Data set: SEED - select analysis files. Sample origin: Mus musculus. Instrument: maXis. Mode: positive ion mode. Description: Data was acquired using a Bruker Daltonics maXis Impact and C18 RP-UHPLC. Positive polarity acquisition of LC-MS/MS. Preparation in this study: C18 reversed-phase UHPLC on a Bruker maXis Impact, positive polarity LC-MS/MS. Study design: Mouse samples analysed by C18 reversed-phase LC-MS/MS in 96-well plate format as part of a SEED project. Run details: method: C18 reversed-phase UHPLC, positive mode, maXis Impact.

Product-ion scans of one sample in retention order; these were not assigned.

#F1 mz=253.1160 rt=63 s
| m/z | rel. int. |
|---|---|
| 118.064 | 4 |
| 119.035 | 4 |
| 120.081 | 7 |
| 136.071 | 14 |
| 137.045 | 100 |
| 138.049 | 6 |
| 148.075 | 5 |
| 162.055 | 6 |
| 162.073 | 5 |
| 198.932 | 5 |
| 208.057 | 6 |
| 216.940 | 7 |
| 234.951 | 25 |
| 236.950 | 5 |

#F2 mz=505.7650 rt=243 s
| m/z | rel. int. |
|---|---|
| 86.097 | 18 |
| 120.080 | 100 |
| 121.083 | 9 |
| 129.102 | 7 |
| 136.076 | 7 |
| 199.107 | 9 |
| 215.139 | 13 |
| 227.102 | 9 |
| 267.150 | 16 |
| 276.153 | 10 |
| 277.118 | 15 |
| 279.137 | 7 |
| 373.208 | 32 |
| 474.257 | 7 |

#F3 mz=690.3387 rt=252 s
| m/z | rel. int. |
|---|---|
| 86.097 | 11 |
| 120.080 | 6 |
| 201.124 | 5 |
| 213.123 | 100 |
| 214.125 | 21 |
| 215.139 | 7 |
| 301.122 | 6 |
| 311.106 | 8 |
| 329.117 | 12 |
| 330.121 | 7 |
| 343.164 | 12 |
| 424.187 | 6 |
| 442.197 | 7 |
| 589.304 | 9 |

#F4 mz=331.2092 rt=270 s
| m/z | rel. int. |
|---|---|
| 110.072 | 5 |
| 120.080 | 7 |
| 123.043 | 6 |
| 159.089 | 7 |
| 161.093 | 6 |
| 182.075 | 5 |
| 225.092 | 8 |
| 249.090 | 7 |
| 267.103 | 14 |
| 271.064 | 10 |
| 295.091 | 5 |
| 312.255 | 7 |
| 329.194 | 32 |
| 331.208 | 100 |

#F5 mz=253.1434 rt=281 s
| m/z | rel. int. |
|---|---|
| 91.056 | 31 |
| 95.084 | 24 |
| 105.069 | 50 |
| 121.103 | 28 |
| 123.045 | 34 |
| 147.117 | 54 |
| 165.126 | 24 |
| 171.083 | 28 |
| 181.063 | 30 |
| 199.074 | 100 |
| 227.069 | 64 |
| 237.056 | 43 |

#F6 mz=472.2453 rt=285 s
| m/z | rel. int. |
|---|---|
| 168.063 | 10 |
| 180.102 | 100 |
| 181.104 | 16 |
| 189.125 | 4 |
| 199.182 | 4 |
| 303.168 | 13 |
| 347.160 | 22 |
| 377.287 | 4 |
| 395.294 | 7 |
| 423.291 | 8 |
| 441.301 | 6 |
| 469.305 | 6 |
| 470.273 | 4 |
| 470.327 | 15 |

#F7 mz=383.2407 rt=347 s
| m/z | rel. int. |
|---|---|
| 123.114 | 5 |
| 151.077 | 8 |
| 163.074 | 5 |
| 173.130 | 5 |
| 275.203 | 6 |
| 332.298 | 5 |
| 346.272 | 7 |
| 350.304 | 17 |
| 363.304 | 9 |
| 367.328 | 6 |
| 381.220 | 5 |
| 383.241 | 100 |

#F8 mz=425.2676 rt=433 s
| m/z | rel. int. |
|---|---|
| 119.086 | 3 |
| 145.102 | 3 |
| 147.117 | 2 |
| 149.133 | 2 |
| 159.118 | 2 |
| 189.163 | 2 |
| 203.177 | 2 |
| 309.252 | 3 |
| 337.202 | 3 |
| 355.218 | 2 |
| 373.271 | 3 |
| 414.762 | 2 |
| 422.757 | 3 |
| 425.267 | 100 |

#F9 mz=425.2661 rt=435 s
| m/z | rel. int. |
|---|---|
| 145.103 | 6 |
| 147.115 | 7 |
| 149.132 | 7 |
| 161.131 | 10 |
| 173.131 | 7 |
| 187.147 | 5 |
| 189.127 | 5 |
| 199.146 | 5 |
| 309.258 | 6 |
| 337.206 | 15 |
| 337.254 | 6 |
| 355.213 | 8 |
| 355.267 | 11 |
| 425.269 | 100 |

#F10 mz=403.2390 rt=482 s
| m/z | rel. int. |
|---|---|
| 173.082 | 21 |
| 174.091 | 40 |
| 188.106 | 100 |
| 189.110 | 18 |
| 202.121 | 35 |
| 213.113 | 36 |
| 216.136 | 18 |
| 228.139 | 66 |
| 347.176 | 22 |
| 373.191 | 94 |
| 374.193 | 23 |
| 387.208 | 22 |
| 388.214 | 43 |
| 403.240 | 64 |

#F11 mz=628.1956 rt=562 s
| m/z | rel. int. |
|---|---|
| 223.063 | 64 |
| 224.064 | 13 |
| 225.043 | 27 |
| 281.052 | 12 |
| 285.010 | 37 |
| 286.011 | 11 |
| 299.061 | 50 |
| 300.062 | 13 |
| 355.070 | 100 |
| 356.070 | 35 |
| 357.068 | 22 |
| 359.028 | 24 |
| 371.102 | 22 |
| 429.088 | 10 |

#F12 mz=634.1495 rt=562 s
| m/z | rel. int. |
|---|---|
| 223.064 | 45 |
| 224.063 | 21 |
| 225.058 | 29 |
| 288.006 | 18 |
| 299.063 | 27 |
| 301.058 | 30 |
| 356.069 | 36 |
| 357.067 | 87 |
| 358.069 | 48 |
| 359.068 | 26 |
| 361.025 | 17 |
| 362.025 | 19 |
| 373.100 | 27 |
| 634.154 | 100 |

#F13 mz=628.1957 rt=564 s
| m/z | rel. int. |
|---|---|
| 223.063 | 61 |
| 224.063 | 11 |
| 225.041 | 25 |
| 281.050 | 15 |
| 285.009 | 36 |
| 286.012 | 9 |
| 299.061 | 51 |
| 300.062 | 15 |
| 355.070 | 100 |
| 356.070 | 33 |
| 357.069 | 16 |
| 359.027 | 24 |
| 371.100 | 22 |
| 429.088 | 11 |

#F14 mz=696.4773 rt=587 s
| m/z | rel. int. |
|---|---|
| 87.044 | 100 |
| 117.092 | 15 |
| 675.445 | 16 |
| 693.467 | 15 |

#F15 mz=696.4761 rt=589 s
| m/z | rel. int. |
|---|---|
| 87.044 | 100 |
| 175.036 | 43 |
| 203.126 | 57 |
| 675.461 | 66 |

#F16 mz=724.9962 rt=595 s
| m/z | rel. int. |
|---|---|
| 87.044 | 100 |
| 117.092 | 24 |
| 203.127 | 59 |
| 233.172 | 20 |
| 261.167 | 25 |
| 475.285 | 25 |

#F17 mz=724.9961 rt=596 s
| m/z | rel. int. |
|---|---|
| 87.045 | 100 |
| 117.091 | 17 |
| 175.133 | 8 |
| 203.129 | 26 |
| 704.473 | 8 |
| 704.978 | 14 |

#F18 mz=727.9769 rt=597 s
| m/z | rel. int. |
|---|---|
| 87.044 | 17 |
| 203.130 | 6 |
| 704.471 | 8 |
| 727.979 | 100 |

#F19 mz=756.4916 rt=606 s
| m/z | rel. int. |
|---|---|
| 87.044 | 25 |
| 88.050 | 3 |
| 145.088 | 3 |
| 200.120 | 4 |
| 203.127 | 7 |
| 261.172 | 4 |
| 387.236 | 3 |
| 649.422 | 3 |
| 733.991 | 4 |
| 734.493 | 4 |
| 756.497 | 100 |

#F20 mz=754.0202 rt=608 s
| m/z | rel. int. |
|---|---|
| 87.045 | 100 |
| 117.091 | 26 |
| 203.126 | 23 |

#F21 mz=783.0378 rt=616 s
| m/z | rel. int. |
|---|---|
| 87.044 | 100 |
| 90.978 | 10 |
| 99.081 | 10 |
| 117.091 | 13 |
| 145.087 | 13 |
| 186.120 | 12 |
| 203.129 | 35 |
| 261.167 | 18 |
| 319.210 | 13 |
| 417.249 | 18 |
| 762.516 | 13 |

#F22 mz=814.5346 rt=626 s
| m/z | rel. int. |
|---|---|
| 87.045 | 27 |
| 88.050 | 4 |
| 200.124 | 5 |
| 203.127 | 10 |
| 261.174 | 4 |
| 417.248 | 5 |
| 812.049 | 5 |
| 814.538 | 100 |

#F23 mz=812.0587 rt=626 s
| m/z | rel. int. |
|---|---|
| 87.044 | 100 |
| 115.076 | 17 |
| 117.091 | 20 |
| 145.085 | 20 |
| 200.120 | 26 |
| 203.130 | 50 |

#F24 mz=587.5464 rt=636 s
| m/z | rel. int. |
|---|---|
| 587.428 | 4 |
| 587.549 | 100 |

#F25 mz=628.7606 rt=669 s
| m/z | rel. int. |
|---|---|
| 90.976 | 7 |
| 117.091 | 7 |
| 158.963 | 18 |
| 226.952 | 14 |
| 299.063 | 5 |
| 351.222 | 5 |
| 355.071 | 4 |
| 371.236 | 5 |
| 380.245 | 6 |
| 409.270 | 5 |
| 447.290 | 5 |
| 467.816 | 4 |
| 505.346 | 5 |
| 628.761 | 100 |

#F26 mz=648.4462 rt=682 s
| m/z | rel. int. |
|---|---|
| 90.976 | 6 |
| 107.965 | 6 |
| 117.089 | 5 |
| 158.963 | 14 |
| 216.923 | 6 |
| 226.951 | 14 |
| 243.946 | 6 |
| 505.337 | 5 |
| 646.435 | 7 |
| 648.446 | 100 |

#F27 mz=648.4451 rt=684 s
| m/z | rel. int. |
|---|---|
| 90.976 | 6 |
| 107.967 | 4 |
| 158.964 | 9 |
| 162.996 | 4 |
| 226.950 | 11 |
| 380.249 | 7 |
| 447.299 | 4 |
| 467.313 | 5 |
| 505.344 | 3 |
| 603.406 | 4 |
| 621.419 | 3 |
| 646.431 | 8 |
| 646.926 | 5 |
| 648.446 | 100 |

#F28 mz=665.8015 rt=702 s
| m/z | rel. int. |
|---|---|
| 90.978 | 20 |
| 117.090 | 8 |
| 158.965 | 51 |
| 175.134 | 7 |
| 186.122 | 11 |
| 226.950 | 100 |
| 233.177 | 8 |
| 294.938 | 12 |
| 389.257 | 8 |
| 438.294 | 9 |
| 447.293 | 9 |
| 475.273 | 7 |
| 505.332 | 10 |
| 533.329 | 7 |

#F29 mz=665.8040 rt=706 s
| m/z | rel. int. |
|---|---|
| 87.046 | 14 |
| 90.977 | 23 |
| 158.964 | 60 |
| 175.134 | 12 |
| 226.951 | 100 |
| 409.271 | 9 |
| 438.288 | 12 |
| 447.295 | 17 |
| 467.307 | 17 |
| 495.266 | 12 |
| 551.327 | 21 |
| 563.381 | 11 |
| 621.422 | 12 |
| 663.425 | 13 |
